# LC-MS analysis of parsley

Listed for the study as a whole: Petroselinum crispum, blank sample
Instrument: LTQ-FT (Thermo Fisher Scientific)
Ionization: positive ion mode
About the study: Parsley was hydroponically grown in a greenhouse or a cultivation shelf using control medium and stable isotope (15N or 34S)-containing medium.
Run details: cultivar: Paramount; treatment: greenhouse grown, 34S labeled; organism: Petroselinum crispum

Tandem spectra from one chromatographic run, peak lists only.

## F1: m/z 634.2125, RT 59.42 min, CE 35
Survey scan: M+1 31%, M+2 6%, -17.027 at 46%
227.194;42 / 292.197;66 / 306.001;57 / 306.105;60 / 306.129;41 / 322.185;42
322.221;55 / 369.071;47 / 369.094;46 / 410.218;39 / 411.302;45 / 452.867;49
480.285;39 / 581.128;44 / 581.398;53 / 581.622;70 / 598.050;43 / 614.229;55
614.340;45 / 626.648;100

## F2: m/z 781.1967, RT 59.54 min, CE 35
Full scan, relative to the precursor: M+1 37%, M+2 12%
216.115;3 / 240.753;2 / 245.177;3 / 271.018;3 / 271.060;27 / 271.113;4
311.685;3 / 317.367;3 / 368.394;3 / 375.817;2 / 409.286;3 / 424.998;4
442.348;3 / 460.411;5 / 475.762;4 / 480.515;3 / 518.129;2 / 518.342;2
519.114;100 / 519.504;3 / 531.558;2 / 533.146;6 / 533.896;2 / 533.992;3
534.058;3 / 545.259;2 / 545.313;2 / 550.251;3 / 581.207;4 / 606.345;2
606.773;3 / 613.751;3 / 614.011;4 / 616.112;2 / 616.629;2 / 754.341;3

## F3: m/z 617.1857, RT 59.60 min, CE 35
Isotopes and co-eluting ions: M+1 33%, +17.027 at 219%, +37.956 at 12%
163.805;74 / 163.823;76 / 190.070;58 / 224.088;71 / 364.401;76 / 380.653;62
420.321;65 / 420.350;60 / 466.727;74 / 466.835;100 / 480.523;95 / 493.817;63
518.995;64 / 577.684;66 / 577.766;63

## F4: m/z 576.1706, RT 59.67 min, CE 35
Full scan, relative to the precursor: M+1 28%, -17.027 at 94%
150.946;5 / 150.958;5 / 150.970;6 / 220.982;6 / 221.743;12 / 255.712;6
255.752;6 / 255.811;6 / 324.946;8 / 325.005;8 / 334.805;7 / 339.046;7
371.065;9 / 371.364;7 / 373.105;7 / 373.181;6 / 373.223;6 / 381.090;6
395.098;100 / 395.288;6 / 395.325;10 / 412.064;6 / 441.924;7 / 442.048;7
480.449;7 / 489.372;7 / 489.475;6 / 493.074;7 / 493.150;6 / 519.140;13
526.126;6 / 552.157;6

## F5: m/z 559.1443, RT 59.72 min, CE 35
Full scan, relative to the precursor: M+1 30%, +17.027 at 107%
143.914;55 / 174.875;64 / 174.896;58 / 175.875;57 / 183.162;47 / 183.200;45
223.915;79 / 251.740;55 / 334.893;47 / 356.422;67 / 410.706;58 / 410.771;56
417.944;47 / 418.223;62 / 418.739;46 / 425.425;46 / 425.494;50 / 443.727;47
463.046;100 / 533.499;55

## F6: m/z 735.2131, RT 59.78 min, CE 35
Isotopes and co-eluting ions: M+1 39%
218.959;3 / 222.267;2 / 226.222;3 / 226.245;2 / 237.265;3 / 239.879;3
264.017;3 / 271.029;3 / 271.060;72 / 271.810;3 / 280.834;3 / 343.067;3
343.099;3 / 343.149;3 / 374.822;3 / 392.212;3 / 414.953;3 / 418.780;3
438.326;3 / 454.925;3 / 454.985;3 / 460.091;2 / 460.280;3 / 460.342;4
480.323;3 / 487.160;15 / 515.208;3 / 515.580;4 / 519.114;100 / 519.256;3
581.749;4 / 592.827;5 / 600.479;3 / 600.598;3 / 602.702;3 / 603.176;4

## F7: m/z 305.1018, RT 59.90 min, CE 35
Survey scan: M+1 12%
203.034;100

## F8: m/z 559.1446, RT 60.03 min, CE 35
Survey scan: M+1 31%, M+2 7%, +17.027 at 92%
221.107;44 / 251.092;44 / 251.141;56 / 251.167;58 / 251.192;44 / 371.082;60
380.817;59 / 380.877;48 / 389.267;50 / 407.457;60 / 409.328;58 / 409.500;67
480.247;57 / 480.552;41 / 543.007;100

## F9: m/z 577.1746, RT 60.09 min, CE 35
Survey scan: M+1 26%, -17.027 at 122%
177.181;16 / 185.094;14 / 191.114;16 / 220.770;18 / 220.790;13 / 275.116;15
275.166;21 / 304.381;17 / 305.869;27 / 369.806;15 / 395.099;100 / 395.242;17
409.279;19 / 459.278;16 / 475.295;31 / 502.319;21 / 502.354;25 / 519.268;17
519.580;17 / 526.550;20 / 539.529;18

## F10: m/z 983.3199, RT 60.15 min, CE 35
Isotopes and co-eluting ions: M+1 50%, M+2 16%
270.228;42 / 284.850;27 / 311.790;39 / 347.797;45 / 409.256;65 / 519.115;98
526.169;98 / 531.038;41 / 568.276;32 / 568.607;33 / 581.480;64 / 648.901;33
649.531;32 / 675.408;29 / 690.384;29 / 710.899;33 / 711.048;35 / 789.280;100
875.804;51 / 890.872;27

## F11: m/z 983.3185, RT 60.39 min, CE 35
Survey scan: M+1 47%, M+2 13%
319.999;29 / 368.330;41 / 381.096;34 / 393.373;59 / 440.969;26 / 441.028;29
480.192;26 / 505.090;30 / 505.200;27 / 569.055;61 / 579.137;34 / 579.254;29
579.379;42 / 581.215;25 / 613.920;37 / 704.439;32 / 704.541;35 / 763.867;29
789.285;78 / 848.268;28 / 848.929;32 / 849.104;26 / 849.609;35 / 849.987;100
904.800;36 / 904.983;32 / 905.131;29 / 930.367;55 / 930.599;29

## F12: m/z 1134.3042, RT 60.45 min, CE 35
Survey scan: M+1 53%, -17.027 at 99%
377.208;37 / 377.319;44 / 442.051;40 / 542.191;32 / 542.362;39 / 566.085;31
585.306;33 / 690.135;33 / 697.134;34 / 789.270;100 / 804.047;41 / 804.258;37
1005.499;49 / 1006.279;37 / 1006.623;35 / 1103.539;45 / 1104.426;34 / 1125.898;31

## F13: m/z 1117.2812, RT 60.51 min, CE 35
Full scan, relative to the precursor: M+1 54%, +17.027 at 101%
305.970;35 / 311.117;30 / 380.919;38 / 409.140;42 / 495.020;30 / 502.430;42
514.481;40 / 514.529;32 / 527.128;35 / 604.722;33 / 645.697;34 / 661.759;35
718.941;47 / 719.083;44 / 735.381;36 / 737.065;48 / 752.057;43 / 762.971;38
780.508;54 / 789.279;100 / 914.716;34 / 1004.553;92 / 1110.734;38

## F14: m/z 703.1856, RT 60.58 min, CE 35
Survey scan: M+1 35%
235.070;15 / 235.103;23 / 235.115;15 / 262.166;14 / 290.727;10 / 315.689;14
315.704;22 / 338.248;11 / 381.045;25 / 437.010;15 / 437.095;10 / 490.976;12
491.103;100 / 496.329;11 / 510.042;13 / 526.171;47 / 552.346;14 / 552.525;23
581.309;17 / 581.607;43 / 649.488;15 / 650.233;12

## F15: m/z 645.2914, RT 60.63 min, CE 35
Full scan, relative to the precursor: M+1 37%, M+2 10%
448.187;5 / 460.189;3 / 490.198;8 / 522.225;9 / 595.258;4 / 613.267;100

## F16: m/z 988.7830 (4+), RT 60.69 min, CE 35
323.265;25 / 359.743;23 / 367.742;30 / 383.272;27 / 407.966;34 / 418.403;28
424.792;27 / 424.978;30 / 424.997;33 / 480.452;38 / 480.510;34 / 552.296;23
581.521;32 / 789.275;36 / 894.659;24 / 896.181;25 / 906.608;27 / 920.809;61
980.721;26 / 1122.615;27 / 1123.177;36 / 1124.015;24 / 1277.133;24 / 1483.571;42
1536.144;36 / 1536.991;23 / 1541.935;55 / 1550.313;27 / 1552.583;25 / 1838.016;25
1841.517;100 / 1844.214;36 / 1981.203;27 / 1988.679;67 / 1991.841;42 / 1998.156;42

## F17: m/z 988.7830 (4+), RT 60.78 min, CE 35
279.884;56 / 306.898;45 / 306.953;57 / 321.971;44 / 325.559;48 / 340.985;50
375.417;40 / 478.022;38 / 478.126;39 / 478.168;47 / 478.247;42 / 497.358;39
574.867;45 / 574.993;54 / 595.247;39 / 621.758;45 / 649.709;39 / 690.882;49
788.930;38 / 789.272;95 / 789.577;43 / 789.968;48 / 901.773;40 / 920.812;100
1163.888;64 / 1306.302;64 / 1407.286;38 / 1410.062;48 / 1507.557;48 / 1676.171;55
1676.875;47 / 1679.657;54 / 1841.515;90 / 1986.361;55 / 1988.386;94 / 1990.081;42

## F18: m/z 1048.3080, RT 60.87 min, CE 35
290.794;50 / 304.295;23 / 304.327;45 / 374.719;23 / 437.161;36 / 437.216;41
453.851;29 / 463.020;28 / 472.260;60 / 473.297;22 / 473.352;31 / 480.495;24
614.171;23 / 622.908;34 / 632.169;36 / 789.281;71 / 920.821;100 / 1002.099;34
1002.748;28

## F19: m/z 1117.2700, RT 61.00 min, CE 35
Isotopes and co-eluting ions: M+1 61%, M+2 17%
394.697;52 / 417.013;45 / 430.511;37 / 437.324;38 / 437.397;36 / 511.372;38
511.464;48 / 530.925;47 / 531.314;36 / 552.355;51 / 603.573;42 / 603.767;52
609.913;53 / 610.014;38 / 610.280;52 / 613.658;47 / 639.896;50 / 644.388;36
644.586;45 / 644.869;39 / 649.779;36 / 650.009;100 / 690.563;66 / 736.697;44
789.822;54 / 851.073;42 / 885.587;82 / 1056.385;49 / 1056.921;45

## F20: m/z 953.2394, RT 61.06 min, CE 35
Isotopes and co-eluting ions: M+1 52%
308.039;28 / 380.885;26 / 381.001;54 / 409.122;26 / 409.226;53 / 409.290;25
442.001;50 / 526.196;99 / 552.454;81 / 613.827;100 / 672.583;31 / 679.369;29
690.604;80 / 711.741;33 / 711.844;27 / 849.951;95 / 861.381;30 / 903.948;28
904.745;31

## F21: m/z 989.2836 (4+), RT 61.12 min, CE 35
263.199;33 / 283.889;21 / 307.759;25 / 337.608;18 / 360.737;18 / 425.010;23
475.782;16 / 490.048;29 / 525.884;17 / 526.131;24 / 526.250;28 / 581.660;18
603.877;36 / 691.379;20 / 720.825;33 / 731.480;18 / 850.030;37 / 1107.381;24
1225.331;23 / 1288.192;30 / 1289.445;19 / 1290.270;22 / 1378.645;16 / 1389.414;18
1654.760;18 / 1659.257;17 / 1665.372;21 / 1758.336;26 / 1836.709;16 / 1839.020;22
1841.532;100 / 1842.219;20 / 1984.749;16 / 1988.024;49 / 1991.821;33 / 1996.077;18

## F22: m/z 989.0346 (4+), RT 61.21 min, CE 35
306.439;31 / 315.733;41 / 334.859;45 / 394.457;33 / 394.579;36 / 395.434;50
409.255;34 / 426.247;34 / 426.466;34 / 480.466;72 / 480.520;36 / 507.320;50
518.200;35 / 552.475;46 / 581.228;35 / 581.281;38 / 581.554;52 / 629.438;41
698.987;45 / 736.330;35 / 849.985;100 / 920.825;88 / 953.222;58 / 1004.521;43
1371.999;37 / 1381.290;83 / 1381.990;37 / 1679.784;39 / 1682.151;61 / 1682.928;38
1771.968;46 / 1840.734;44 / 1841.621;47 / 1980.583;38 / 1988.332;35 / 1991.823;66

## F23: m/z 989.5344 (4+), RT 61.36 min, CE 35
289.001;28 / 291.936;26 / 291.969;28 / 366.642;25 / 433.234;25 / 438.565;28
441.958;28 / 532.825;30 / 607.755;31 / 607.881;25 / 698.095;30 / 713.491;31
775.846;32 / 785.667;29 / 849.981;100 / 850.264;28 / 920.619;26 / 920.817;93
1003.909;31 / 1004.517;50 / 1004.723;25 / 1056.015;27 / 1065.744;29 / 1104.157;29
1351.897;37 / 1553.805;30 / 1555.381;27 / 1557.138;27 / 1594.517;59 / 1682.192;62
1690.021;48 / 1731.804;27 / 1734.555;28 / 1735.250;32 / 1988.166;80 / 1991.910;51

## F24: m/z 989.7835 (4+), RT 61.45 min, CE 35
332.026;28 / 350.732;37 / 435.967;26 / 507.684;27 / 507.803;43 / 581.194;34
628.288;27 / 628.413;30 / 640.922;38 / 641.462;26 / 737.242;26 / 789.300;100
1194.171;33 / 1201.609;30 / 1202.046;44 / 1202.708;48 / 1203.127;44 / 1380.449;26
1491.719;27 / 1492.243;40 / 1494.548;36 / 1535.922;26 / 1541.350;73 / 1746.058;32
1841.661;93 / 1926.701;27 / 1933.597;28 / 1968.943;52 / 1986.163;27 / 1987.101;34
1988.147;39 / 1988.948;36 / 1990.068;32 / 1991.014;39 / 1991.997;54 / 1993.137;51

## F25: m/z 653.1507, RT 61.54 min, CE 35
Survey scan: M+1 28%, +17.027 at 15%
178.018;11 / 178.043;10 / 270.990;7 / 271.014;8 / 271.062;49 / 272.064;44
276.098;13 / 281.175;12 / 281.267;13 / 334.872;14 / 385.991;7 / 386.043;7
410.030;8 / 413.755;9 / 425.046;7 / 425.071;7 / 441.912;7 / 468.337;9
479.734;8 / 502.064;7 / 519.111;29 / 519.727;10 / 520.063;9 / 520.118;100
521.120;74 / 613.650;7 / 627.051;7

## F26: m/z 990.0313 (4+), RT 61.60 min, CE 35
356.547;41 / 404.350;37 / 409.255;48 / 441.781;34 / 468.808;44 / 532.395;37
581.797;42 / 581.877;44 / 624.852;32 / 649.949;32 / 690.423;33 / 705.722;46
750.029;59 / 763.884;54 / 850.009;100 / 920.700;35 / 920.860;33 / 1151.798;42
1203.584;63 / 1204.086;72 / 1291.424;31 / 1291.993;32 / 1310.305;33 / 1310.859;33
1335.778;34 / 1381.808;42 / 1541.214;38 / 1541.842;82 / 1542.504;57 / 1605.503;52
1980.389;65 / 1988.025;57 / 1989.003;49 / 1991.536;58 / 1992.333;36 / 1994.640;32

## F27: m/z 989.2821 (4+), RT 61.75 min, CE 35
329.944;23 / 370.380;27 / 372.724;24 / 394.654;40 / 415.540;48 / 446.425;22
463.514;28 / 480.167;29 / 502.214;32 / 513.774;28 / 543.892;35 / 581.053;22
581.362;25 / 603.415;32 / 603.605;30 / 604.154;30 / 604.915;36 / 613.615;28
690.046;38 / 928.259;33 / 928.539;24 / 932.708;49 / 1104.626;28 / 1105.304;23
1253.286;42 / 1541.704;83 / 1573.963;43 / 1689.321;22 / 1690.099;49 / 1690.610;30
1694.017;29 / 1841.576;100

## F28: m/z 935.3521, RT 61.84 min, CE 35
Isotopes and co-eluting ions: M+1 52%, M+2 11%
252.885;9 / 267.835;11 / 269.826;10 / 269.889;15 / 271.059;34 / 315.693;16
356.386;9 / 356.419;15 / 369.797;14 / 385.770;12 / 385.826;11 / 388.221;23
414.431;12 / 414.471;11 / 426.194;11 / 426.715;14 / 426.750;11 / 457.713;10
457.769;13 / 465.193;10 / 519.114;100 / 519.310;11 / 568.825;10 / 569.350;11
569.416;11 / 581.489;9 / 604.042;11 / 606.670;11 / 632.138;12 / 663.516;10
689.820;10 / 690.804;11 / 743.537;9 / 769.529;12 / 769.782;10 / 880.728;21

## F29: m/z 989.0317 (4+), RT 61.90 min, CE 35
425.007;60 / 465.695;40 / 480.411;27 / 532.992;35 / 533.034;32 / 545.951;30
581.760;26 / 591.486;29 / 630.669;42 / 656.663;38 / 657.454;29 / 658.048;39
754.433;31 / 789.291;80 / 844.585;31 / 845.174;26 / 920.111;28 / 920.504;27
920.829;100 / 1312.252;44 / 1313.135;29 / 1484.412;27 / 1485.870;36 / 1690.004;58
1709.869;29 / 1710.845;41 / 1841.565;79 / 1876.279;40 / 1889.917;26 / 1890.828;28
1918.268;32 / 1919.162;25 / 1981.974;39 / 1983.310;31 / 1988.628;59 / 1992.036;78

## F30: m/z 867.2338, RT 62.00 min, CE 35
241.247;47 / 246.008;28 / 246.035;25 / 246.075;23 / 246.088;30 / 264.922;26
265.003;31 / 275.334;28 / 308.896;38 / 334.877;48 / 355.225;25 / 355.271;23
381.080;48 / 410.454;38 / 432.094;26 / 432.169;23 / 474.695;27 / 480.493;57
552.231;22 / 583.510;53 / 601.340;26 / 601.549;30 / 601.724;35 / 613.989;26
614.599;27 / 650.038;97 / 663.456;23 / 684.986;24 / 685.398;40 / 690.737;24
751.250;34 / 758.750;28 / 759.024;24 / 789.306;55 / 850.034;100 / 855.213;37

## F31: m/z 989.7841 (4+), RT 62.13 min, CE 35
280.652;25 / 280.671;32 / 380.911;25 / 510.494;39 / 526.362;25 / 548.872;30
552.602;24 / 590.642;45 / 598.217;24 / 598.857;27 / 599.169;27 / 621.673;30
621.875;22 / 638.041;22 / 638.247;28 / 650.279;33 / 716.452;24 / 750.166;25
818.666;44 / 821.194;24 / 849.292;24 / 849.931;28 / 850.083;27 / 890.969;31
1100.147;25 / 1139.486;23 / 1379.792;35 / 1541.729;59 / 1678.368;23 / 1688.320;23
1689.538;27 / 1690.091;73 / 1726.931;50 / 1795.093;52 / 1927.409;32 / 1988.534;100

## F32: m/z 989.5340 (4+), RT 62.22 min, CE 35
409.267;34 / 526.113;38 / 559.318;48 / 590.429;33 / 789.260;70 / 800.201;35
961.364;31 / 962.116;39 / 1068.096;59 / 1090.110;60 / 1104.266;36 / 1227.689;80
1357.255;33 / 1358.229;39 / 1379.384;30 / 1576.154;34 / 1578.442;40 / 1589.426;39
1593.169;44 / 1642.806;39 / 1645.719;38 / 1682.211;52 / 1682.787;35 / 1683.588;41
1684.961;33 / 1690.159;64 / 1727.017;30 / 1728.386;35 / 1815.321;40 / 1820.079;31
1841.469;100 / 1851.453;36 / 1865.214;47 / 1984.442;47 / 1988.418;75 / 1991.947;46

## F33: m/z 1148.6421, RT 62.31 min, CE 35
375.256;33 / 375.379;29 / 440.151;23 / 534.908;26 / 540.051;24 / 540.258;31
540.357;23 / 613.475;44 / 779.352;36 / 789.239;100 / 793.601;22 / 920.771;66
920.946;23 / 954.257;23 / 973.080;48 / 973.337;30 / 973.572;24 / 973.943;24
1028.072;30 / 1028.429;59

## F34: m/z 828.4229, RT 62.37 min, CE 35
220.062;49 / 228.856;33 / 235.100;54 / 240.773;35 / 245.761;41 / 245.798;35
245.831;48 / 282.114;33 / 282.177;40 / 396.050;36 / 409.171;36 / 421.696;37
424.997;71 / 425.246;45 / 466.346;56 / 466.505;51 / 466.540;33 / 469.882;79
472.070;35 / 502.207;49 / 505.038;55 / 505.417;36 / 505.488;57 / 525.942;34
526.534;42 / 544.671;51 / 546.543;42 / 556.887;35 / 613.752;39 / 615.333;33
662.094;84 / 789.246;100 / 812.934;37 / 813.437;56

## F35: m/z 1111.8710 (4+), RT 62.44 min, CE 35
310.653;28 / 310.750;30 / 334.830;39 / 348.099;42 / 420.956;40 / 421.244;29
442.099;31 / 522.478;28 / 522.629;40 / 522.713;48 / 526.010;38 / 552.336;28
555.527;36 / 555.622;30 / 555.694;34 / 555.783;40 / 619.170;31 / 619.297;36
650.331;54 / 700.148;28 / 789.251;99 / 791.590;37 / 849.968;100 / 920.571;33
920.801;82 / 1127.609;39 / 1295.032;29 / 1295.673;36 / 1296.062;31 / 1382.380;35
1384.351;44 / 1841.658;71 / 1843.467;36 / 1980.967;36 / 1983.662;31 / 1991.964;99

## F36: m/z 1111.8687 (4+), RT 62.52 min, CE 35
380.829;36 / 424.992;53 / 525.924;34 / 526.284;34 / 576.578;35 / 577.032;30
577.348;30 / 577.490;46 / 577.570;30 / 581.030;38 / 613.659;32 / 613.787;32
735.240;46 / 797.115;58 / 821.442;100 / 857.973;34 / 865.905;73 / 878.553;33
879.347;43 / 902.538;71 / 1003.613;32 / 1004.500;93 / 1036.057;39 / 1037.105;47
1280.619;39 / 1281.940;44 / 1365.962;34 / 1367.970;39 / 1443.126;43 / 1468.343;41
1540.093;36 / 1541.152;69 / 1541.714;91 / 1549.746;69 / 1551.116;54 / 1720.815;31

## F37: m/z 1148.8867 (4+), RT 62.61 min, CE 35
323.404;31 / 413.617;21 / 413.745;21 / 425.000;42 / 471.109;24 / 527.492;28
550.132;25 / 550.396;49 / 580.528;26 / 650.110;22 / 650.224;23 / 659.725;25
664.521;30 / 665.266;28 / 690.485;23 / 705.005;22 / 705.522;21 / 733.482;23
733.870;21 / 1105.243;35 / 1173.806;22 / 1227.760;57 / 1541.611;91 / 1677.024;29
1682.181;67 / 1731.467;54 / 1732.819;28 / 1772.998;33 / 1797.634;32 / 1798.474;31
1799.818;26 / 1841.537;100 / 1984.253;27 / 1995.582;29 / 1997.154;38

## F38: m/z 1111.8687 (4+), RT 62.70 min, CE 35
315.641;8 / 315.692;7 / 315.746;7 / 334.736;7 / 393.066;8 / 409.261;10
480.397;9 / 488.020;5 / 488.082;8 / 488.142;5 / 502.262;10 / 531.670;5
581.524;20 / 581.676;7 / 613.861;13 / 636.893;6 / 675.369;22 / 675.714;9
690.831;6 / 736.171;9 / 736.676;10 / 821.442;100 / 849.973;20 / 874.505;11
950.483;73 / 964.855;5 / 982.673;5 / 983.494;31 / 1227.699;13 / 1262.502;6
1263.227;5 / 1296.830;8 / 1427.478;11 / 1607.846;8 / 1841.549;19

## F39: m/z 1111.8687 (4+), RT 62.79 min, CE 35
425.011;25 / 529.979;24 / 530.104;24 / 552.382;23 / 552.639;27 / 579.121;27
579.393;28 / 581.649;24 / 595.397;30 / 595.648;27 / 610.627;33 / 610.701;25
611.184;27 / 625.619;23 / 645.810;24 / 646.548;45 / 667.452;25 / 667.894;27
690.774;33 / 789.267;60 / 840.061;35 / 849.964;72 / 985.422;26 / 985.977;32
1027.020;30 / 1048.555;27 / 1083.930;29 / 1090.060;37 / 1092.301;25 / 1839.325;35
1841.579;83 / 1987.885;43 / 1988.402;37 / 1990.302;54 / 1991.555;100 / 1992.746;34

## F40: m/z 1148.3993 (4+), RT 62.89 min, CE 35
334.754;31 / 386.400;34 / 425.003;65 / 429.668;43 / 480.385;34 / 507.782;28
507.992;30 / 522.281;32 / 530.691;32 / 530.789;33 / 713.953;34 / 715.093;34
736.444;29 / 736.763;41 / 789.277;100 / 817.971;33 / 818.318;29 / 829.264;40
975.143;64 / 1061.106;43 / 1062.893;47 / 1066.721;33 / 1088.163;60 / 1219.229;61
1357.985;32 / 1380.385;35 / 1453.257;37 / 1453.674;29 / 1541.789;40 / 1604.078;29
1604.532;32 / 1753.788;31 / 1755.414;56 / 1756.415;31 / 1841.433;74 / 1988.070;91
